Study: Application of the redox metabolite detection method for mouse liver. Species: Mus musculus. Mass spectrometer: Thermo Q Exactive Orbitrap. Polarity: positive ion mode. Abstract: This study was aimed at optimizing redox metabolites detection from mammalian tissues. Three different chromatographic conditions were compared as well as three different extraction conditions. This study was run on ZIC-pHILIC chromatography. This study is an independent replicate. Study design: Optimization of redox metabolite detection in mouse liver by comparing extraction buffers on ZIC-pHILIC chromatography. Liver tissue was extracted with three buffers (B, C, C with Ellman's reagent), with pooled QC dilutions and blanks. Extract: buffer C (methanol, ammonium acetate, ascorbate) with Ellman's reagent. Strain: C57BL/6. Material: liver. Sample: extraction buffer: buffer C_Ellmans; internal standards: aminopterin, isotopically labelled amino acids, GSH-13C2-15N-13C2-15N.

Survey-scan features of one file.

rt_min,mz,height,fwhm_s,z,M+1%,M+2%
3.59,475.953,5.8e4,47,-,-,-
3.59,141.091,3.4e4,44,-,-,-
3.59,102.055,3.3e4,15,-,-,-
3.59,448.349,2.9e4,22,-,-,-
3.61,239.175,3.0e5,21,1,18,-
3.61,125.096,1.7e5,19,-,-,-
3.61,101.060,3.6e4,34,-,-,-
3.61,364.196,3.5e4,18,-,-,-
3.61,752.514,3.0e4,19,-,-,-
3.64,489.398,1.6e5,172,-,-,-
3.64,279.133,7.1e4,21,-,-,-
3.64,306.111,6.3e4,21,-,-,-
3.64,425.287,3.5e4,15,-,-,-
3.64,320.294,3.5e4,19,-,-,-
3.64,151.112,3.2e4,34,-,-,-
3.66,167.081,1.4e5,18,-,-,-
3.66,319.138,1.4e5,21,-,-,-
3.66,253.118,9.4e4,25,-,-,-
3.66,143.107,5.1e4,44,-,-,-
3.66,178.152,4.9e4,138,-,-,-
3.66,224.059,4.7e4,18,-,-,-
3.66,369.351,3.9e4,57,-,-,-
3.66,426.210,3.6e4,38,-,-,-
3.66,183.102,3.0e4,13,-,-,-
3.66,329.159,3.0e4,15,-,-,-
3.69,174.992,3.4e4,18,-,-,-
3.71,149.071,5.7e4,21,-,-,-
3.73,231.134,1.0e5,22,-,-,-
3.73,355.284,5.3e4,115,-,-,-
3.73,115.075,3.6e4,18,-,-,-
3.73,135.080,3.3e4,23,-,-,-
3.76,142.086,1.8e5,18,-,-,-
3.76,113.071,9.4e4,19,-,-,-
3.76,830.904,6.7e4,57,-,-,-
3.76,150.027,4.6e4,50,-,-,-
3.76,221.095,4.4e4,25,-,-,-
3.76,123.117,3.1e4,19,-,-,-
3.78,169.061,5.7e4,50,-,-,-
3.78,182.190,4.9e4,34,-,-,-
3.78,269.160,4.2e4,31,-,-,-
